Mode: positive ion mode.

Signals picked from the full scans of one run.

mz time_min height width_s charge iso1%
146.170 0.70 2.5e2 5 1 11
110.005 0.72 7.6e2 3 - -
223.994 0.72 4.4e2 4 - -
198.945 0.72 3.6e2 4 1 19
200.977 0.72 3.5e2 4 - -
182.968 0.72 2.9e2 4 - -
111.014 0.72 2.9e2 4 - -
125.991 0.72 2.0e2 4 - -
112.011 0.73 2.7e2 5 - -
131.133 0.74 3.3e2 6 1 12
114.105 0.74 3.1e2 3 - -
488.790 0.76 3.4e2 2 - -
290.851 0.79 3.2e3 4 - -
206.885 0.79 1.8e3 2 - -
542.732 0.79 1.6e3 3 - -
458.772 0.79 1.2e3 3 - -
544.730 0.79 8.6e2 3 - -
632.652 0.79 8.0e2 2 - -
716.613 0.79 7.7e2 2 - -
380.770 0.79 7.2e2 2 - -
718.609 0.79 6.4e2 2 - -
800.573 0.79 5.9e2 3 - -
460.772 0.79 5.8e2 3 - -
548.695 0.79 5.3e2 3 - -
884.534 0.79 4.8e2 2 1 23
802.576 0.79 4.7e2 2 - -
464.732 0.79 4.7e2 2 - -
626.691 0.79 3.2e2 3 - -
968.496 0.79 3.2e2 2 - -
382.769 0.79 3.1e2 2 - -
1052.457 0.79 3.0e2 2 - -
1054.455 0.79 2.9e2 2 - -
722.578 0.79 2.8e2 2 - -
374.814 0.79 2.6e2 3 - -
962.530 0.79 2.3e2 4 - -
546.732 0.79 2.3e2 3 - -
720.605 0.79 2.2e2 4 - -
964.527 0.79 2.1e2 3 - -
292.853 0.79 1.2e3 4 - -
122.926 0.79 1.1e3 3 - -
208.891 0.79 6.6e2 4 - -
878.570 0.79 2.9e2 3 - -
124.928 0.79 2.7e2 4 - -
786.587 0.80 2.6e2 2 - -
251.036 0.81 1.2e3 2 - -
112.900 0.81 5.6e2 2 - -
181.968 0.81 5.3e2 2 - -
114.898 0.81 2.9e2 2 - -
334.999 0.81 2.2e2 2 - -
222.993 0.82 1.4e3 2 - -
208.978 0.82 1.0e3 3 - -
213.081 0.82 4.3e2 3 - -
224.994 0.82 2.8e2 2 - -
323.945 0.83 4.6e2 2 - -
139.920 0.83 4.0e2 2 - -
175.121 0.84 8.7e2 4 - -
147.079 0.85 4.7e2 3 - -
258.116 0.85 2.3e2 3 - -
104.103 0.85 6.5e2 4 - -
148.064 0.86 4.6e2 3 1 12
219.031 0.87 4.6e2 5 1 11
455.118 0.89 6.6e2 3 1 18
353.089 0.90 2.3e2 3 - -
302.033 0.90 3.0e2 2 - -
323.079 0.91 3.1e2 2 - -
517.010 0.91 2.7e2 3 - -
458.189 0.92 1.0e3 2 - -
116.388 0.92 5.2e2 2 - -
117.075 0.92 3.7e2 3 - -
382.083 0.93 8.6e2 4 - -
723.194 0.93 7.0e2 2 1 29
383.085 0.93 6.1e2 4 1 19
325.117 0.93 3.8e2 3 1 19
620.240 0.93 3.6e2 2 - -
1065.309 0.93 3.2e2 2 - -
490.182 0.93 2.9e2 3 - -
783.220 0.93 2.4e2 3 - -
885.246 0.93 1.7e2 3 - -
543.132 0.94 1.2e3 3 1 24
244.097 0.94 5.0e2 2 - -
664.117 0.94 4.2e2 3 1 29
256.086 0.94 2.3e2 2 - -
344.093 0.94 2.2e2 3 - -
127.044 0.94 2.1e2 3 1 13
182.036 0.94 1.9e2 2 - -
124.044 0.94 1.8e2 2 - -
279.053 0.94 1.8e2 4 - -
261.041 0.94 1.7e2 4 - -
263.020 0.96 6.8e2 8 - -
130.054 0.96 2.3e2 7 - -
435.959 1.04 1.8e2 15 1 20
318.045 1.16 3.8e2 23 - -
118.089 1.30 2.2e2 3 - -
130.091 1.31 2.1e2 3 - -
333.003 1.34 1.9e2 19 - -
308.082 1.45 2.0e3 4 - -
179.053 1.45 3.4e2 7 1 11
309.101 1.46 5.9e2 8 - -
974.205 1.46 3.5e2 6 1 36
310.095 1.46 3.2e2 7 1 23
318.046 1.60 3.6e2 12 1 17
118.034 1.61 8.8e2 10 1 10
280.090 1.61 5.6e2 8 - -
639.120 1.61 3.4e2 7 1 29
360.046 1.61 2.2e2 8 1 13
333.002 1.63 2.5e2 15 - -
334.008 1.64 1.9e2 29 - -
332.137 1.83 8.2e2 3 - -
307.083 1.88 4.9e2 4 2 28
613.162 1.88 2.5e2 3 1 27
182.086 1.88 1.8e2 4 - -
132.104 1.97 3.3e2 3 - -
121.068 2.00 2.4e2 4 - -
147.052 2.05 3.6e2 3 1 14
132.105 2.06 3.5e2 3 1 11
180.092 2.17 1.9e2 3 1 12
538.129 2.29 7.4e2 3 - -
146.065 2.35 1.9e2 3 1 14
209.048 2.39 4.8e2 3 - -
180.070 2.39 3.1e2 3 - -
227.081 2.39 2.8e2 3 - -
210.078 2.41 7.3e2 3 1 11
164.075 2.42 2.5e2 3 - -
328.092 2.52 4.9e2 3 1 18
118.035 2.52 3.3e2 3 - -
148.030 2.52 2.5e2 3 1 10
310.082 2.53 8.0e2 3 - -
166.040 2.53 3.8e2 4 - -
461.965 2.53 2.9e2 4 1 28
381.003 2.53 2.8e2 4 1 30
522.115 2.53 2.7e2 2 1 22
432.006 2.53 2.0e2 4 1 22
240.055 2.55 5.1e2 3 - -
120.082 2.56 5.5e2 3 - -
370.002 2.63 2.2e2 3 - -
125.027 2.73 2.2e2 3 - -
392.151 3.11 3.9e2 3 1 26
188.074 3.22 4.7e2 3 1 19
205.103 3.22 2.4e2 4 - -
191.040 3.22 2.0e2 3 - -
502.994 3.32 2.6e2 3 1 20
207.062 3.33 1.0e3 3 - -
369.115 3.33 7.3e2 2 1 17
130.068 3.33 3.3e2 3 1 13
817.171 3.33 1.8e2 3 1 49
422.026 3.33 1.8e2 4 1 29
414.162 3.34 1.3e3 2 - -
252.111 3.34 1.1e3 3 - -
202.130 3.34 4.4e2 3 1 15
862.217 3.34 4.0e2 3 1 46
416.162 3.34 2.0e2 3 - -
253.119 3.34 2.0e2 3 - -
381.146 3.34 1.8e2 2 1 22
548.037 3.35 1.8e2 4 1 34
207.068 3.42 3.9e2 4 - -
225.082 3.43 2.0e2 4 - -
903.271 3.46 2.0e2 3 1 48
249.091 3.48 2.9e2 2 - -
369.121 3.68 1.8e2 5 - -
773.213 3.72 6.5e2 3 - -
741.225 3.73 4.4e3 3 1 35
433.115 3.73 7.2e2 3 1 25
596.171 3.73 3.7e2 2 1 25
440.151 3.73 1.8e2 3 - -
364.130 3.74 2.8e2 4 - -
665.115 3.81 3.6e2 3 - -
440.043 3.81 3.2e2 4 - -
607.143 3.81 3.1e2 2 2 58
827.165 3.81 2.9e2 3 1 36
441.051 3.81 2.8e2 4 1 25
795.229 3.81 2.8e2 3 1 46
225.078 3.82 1.3e3 4 - -
208.078 3.82 4.1e2 3 - -
664.109 3.82 4.1e2 3 - -
635.156 3.82 3.5e2 3 - -
386.125 3.82 3.3e2 4 - -
404.157 3.82 3.1e2 3 1 23
790.274 3.82 2.9e2 3 1 42
387.132 3.82 2.6e2 3 1 21
226.088 3.82 2.2e2 4 - -
826.157 3.82 2.2e2 3 - -
411.091 3.82 2.0e2 4 - -
224.074 3.82 2.0e2 4 - -
425.090 3.82 1.8e2 4 - -
800.203 3.82 1.8e2 3 2 63
919.118 3.84 2.2e2 2 - -
399.124 3.86 7.8e2 3 1 25
237.074 3.86 6.0e2 4 1 17
160.081 3.86 3.7e2 3 1 16
193.131 3.91 2.4e2 3 1 12
404.158 3.96 3.9e2 3 1 20
757.221 3.97 4.7e3 3 1 35
207.069 3.97 5.3e2 3 - -
225.081 3.97 3.3e2 3 - -
207.143 4.01 4.0e2 3 1 17
1343.344 4.15 7.4e2 3 1 58
172.100 4.16 4.7e2 3 1 13
218.108 4.16 1.9e2 3 - -
595.166 4.25 1.6e3 4 1 29
433.117 4.25 2.1e2 4 1 32
340.163 4.27 2.2e2 5 - -
449.110 4.29 2.2e2 3 1 34
235.559 4.34 2.3e2 2 - -
236.188 4.35 5.5e2 4 - -
575.176 4.36 1.9e2 3 - -
399.125 4.44 6.4e2 3 - -
237.074 4.44 6.0e2 3 1 21
160.080 4.44 4.4e2 5 1 18
130.069 4.44 2.0e2 3 - -
207.145 4.54 2.2e2 2 1 17
579.170 4.59 3.8e3 3 1 33
433.113 4.59 1.8e3 4 1 28
512.204 4.86 2.7e2 4 1 29
392.047 4.86 1.8e2 5 - -
207.055 4.87 1.7e3 3 - -
1075.160 4.87 1.3e3 3 1 50
340.082 4.87 9.2e2 4 - -
1415.238 4.87 7.8e2 3 1 65
735.085 4.87 7.6e2 4 1 37
1045.199 4.87 5.8e2 3 1 47
341.090 4.87 5.8e2 4 1 23
698.193 4.87 5.6e2 3 1 37
207.417 4.87 5.5e2 3 - -
323.081 4.87 5.1e2 3 - -
1074.153 4.87 4.0e2 4 - -
358.118 4.87 4.0e2 3 - -
703.148 4.87 3.3e2 3 1 34
175.043 4.87 3.2e2 3 1 19
705.123 4.87 2.9e2 5 - -
679.149 4.87 2.9e2 3 1 55
681.160 4.87 2.5e2 3 - -
517.139 4.87 2.3e2 4 - -
1385.284 4.87 1.9e2 3 1 60
647.123 4.88 2.0e3 4 1 35
208.078 4.88 6.7e2 4 1 21
207.486 4.88 4.4e2 3 - -
225.082 4.88 4.0e2 4 - -
512.211 4.88 3.6e2 4 1 22
325.063 4.88 3.0e2 4 1 18
734.080 4.88 2.1e2 5 - -
813.153 4.90 3.6e2 3 1 43
436.184 4.90 6.6e2 4 1 22
239.096 4.90 4.4e2 4 - -
441.140 4.91 3.2e2 4 1 24
450.199 4.91 2.0e2 3 - -
207.061 4.96 1.4e3 2 - -
735.084 4.96 6.6e2 3 1 32
358.117 4.96 6.2e2 3 1 18
734.079 4.96 3.3e2 3 - -
705.125 4.96 3.1e2 3 1 36
436.030 4.96 2.1e2 3 1 29
435.028 4.96 3.7e2 4 - -
341.090 4.96 2.9e2 4 - -
395.012 4.96 2.9e2 4 1 21
182.191 5.07 7.5e2 3 - -
183.200 5.07 1.9e2 4 - -
575.175 5.42 2.4e3 3 1 33
1202.390 5.42 5.0e2 3 1 61
592.179 5.42 2.7e2 5 1 58
207.072 5.42 1.7e2 5 1 13
369.121 5.74 7.1e2 5 - -
236.118 5.89 7.4e2 4 1 16
398.170 5.89 4.3e2 5 1 22
532.049 5.90 2.2e2 4 1 24
451.081 5.91 3.1e2 5 1 32
532.044 5.91 2.0e2 5 1 26
575.179 6.18 2.0e2 13 1 33
543.210 6.33 2.2e2 8 1 25
183.994 6.86 2.4e2 7 - -
158.966 7.74 3.1e2 382 - -
418.225 8.95 3.4e2 30 1 33
474.251 8.95 2.2e2 10 1 35
466.225 8.95 1.9e2 7 1 37
267.129 8.95 1.8e2 8 - -
387.178 8.96 2.0e3 16 - -
388.186 8.96 7.1e2 12 1 19
404.209 8.96 5.6e2 6 1 26
790.378 8.96 3.8e2 5 1 47
105.073 8.96 2.9e2 11 - -
121.068 8.96 1.9e2 10 1 10
637.305 14.65 1.8e2 8 - -
270.284 14.84 2.0e2 11 1 19
282.281 14.93 7.1e2 11 - -
452.419 14.96 1.8e2 65 - -
468.453 14.98 1.9e2 17 - -
623.278 15.05 4.5e2 8 - -
621.269 15.06 4.3e3 8 - -
620.262 15.06 1.5e3 8 - -
466.439 15.07 2.2e2 47 1 47
510.495 15.09 1.9e2 5 - -
622.275 15.09 1.7e3 8 - -
570.471 15.17 1.7e2 18 - -
509.484 15.24 1.8e2 5 - -
468.449 15.25 2.6e2 22 - -
482.466 15.27 3.3e2 42 - -
568.194 15.30 2.5e2 7 - -
373.103 15.30 2.0e2 6 1 39
111.019 15.31 9.4e2 133 - -
371.104 15.31 7.7e2 6 - -
373.107 15.31 2.1e2 7 - -
478.441 15.31 1.9e2 50 - -
593.276 15.31 9.2e2 7 1 39
112.019 15.31 5.5e2 61 - -
554.177 15.31 4.0e2 6 1 53
372.106 15.31 3.3e2 6 - -
184.991 15.31 2.9e2 82 - -
519.141 15.31 2.0e2 6 1 47
484.485 15.31 1.7e2 19 - -
504.458 15.32 2.0e2 9 - -
143.966 15.32 2.0e2 61 - -
111.525 15.32 1.9e2 51 - -
139.992 15.34 3.2e2 61 - -
480.455 15.37 2.8e2 75 - -
494.471 15.38 3.4e2 86 - -
614.515 15.38 1.9e2 10 - -
100.511 15.39 3.1e2 51 - -
182.969 15.39 2.0e2 90 1 16
478.444 15.40 1.9e2 9 - -
558.501 15.40 1.8e2 22 - -
518.470 15.41 2.3e2 90 - -
492.455 15.42 2.6e2 100 1 51
523.503 15.43 1.9e2 23 - -
496.484 15.45 3.6e2 90 - -
484.486 15.51 2.1e2 53 - -
468.454 15.52 2.1e2 8 - -
466.435 15.53 2.1e2 28 - -
586.525 15.53 2.0e2 4 - -
572.518 15.53 1.8e2 7 - -
508.487 15.54 3.9e2 86 - -
520.486 15.54 3.6e2 101 - -
608.604 15.55 1.8e2 11 - -
534.502 15.56 3.6e2 31 1 56
506.471 15.57 3.0e2 103 - -
618.593 15.59 1.8e2 31 - -
512.516 15.59 2.5e2 54 - -
498.501 15.59 2.1e2 41 - -
614.521 15.60 2.3e2 12 - -
509.487 15.61 2.2e2 77 - -
511.505 15.62 1.8e2 19 - -
535.504 15.64 2.1e2 37 - -
468.447 15.64 2.3e2 7 - -
565.551 15.69 1.8e2 12 - -
523.501 15.70 2.3e2 33 - -
608.609 15.70 1.8e2 6 - -
600.540 15.72 2.0e2 13 - -
538.530 15.73 4.1e2 94 - -
510.500 15.73 3.8e2 74 - -
482.458 15.76 3.2e2 3 1 41
526.531 15.77 2.7e2 57 1 40
586.529 15.77 2.0e2 5 - -
525.517 15.77 1.9e2 62 - -
478.438 15.77 1.8e2 35 - -
511.498 15.77 1.8e2 6 - -
561.517 15.77 1.7e2 17 - -
528.420 15.78 2.2e2 4 - -
522.500 15.79 4.3e2 160 - -
534.500 15.79 3.8e2 97 - -
395.223 15.79 2.8e2 7 1 34
551.532 15.79 2.5e2 50 - -
524.515 15.80 4.1e2 82 1 41
562.530 15.80 4.0e2 149 - -
532.485 15.80 3.1e2 54 - -
546.501 15.80 3.0e2 42 - -
482.468 15.80 2.6e2 12 - -
544.485 15.80 1.9e2 59 - -
560.516 15.81 3.0e2 72 - -
535.500 15.81 2.3e2 17 - -
577.548 15.81 2.1e2 35 - -
556.469 15.81 2.0e2 22 - -
648.635 15.81 1.8e2 36 - -
586.523 15.81 2.2e2 23 - -
539.534 15.81 2.0e2 42 - -
408.930 15.81 1.8e2 8 1 31
547.496 15.81 1.7e2 37 - -
536.515 15.82 4.5e2 154 - -
548.515 15.82 4.0e2 154 - -
531.426 15.82 2.9e2 4 - -
498.502 15.82 2.2e2 38 - -
558.501 15.82 2.0e2 33 - -
591.561 15.82 1.8e2 14 - -
572.492 15.84 2.8e2 8 - -
454.409 15.84 2.3e2 8 - -
564.547 15.85 4.6e2 85 - -
550.532 15.85 4.6e2 95 - -
552.545 15.85 4.0e2 127 1 49
574.531 15.85 3.0e2 56 - -
521.488 15.85 2.0e2 47 - -
561.512 15.85 1.9e2 17 - -
549.516 15.86 2.2e2 61 - -
622.618 15.86 1.9e2 34 - -
511.504 15.86 1.8e2 7 - -
468.448 15.87 2.0e2 5 - -
576.545 15.88 3.7e2 143 - -
537.518 15.89 2.5e2 53 - -
563.531 15.89 2.1e2 28 - -
531.427 15.90 2.9e2 7 - -
600.533 15.91 1.9e2 7 - -
540.546 15.91 3.1e2 56 - -
570.477 15.92 2.3e2 30 - -
565.548 15.92 2.3e2 31 - -
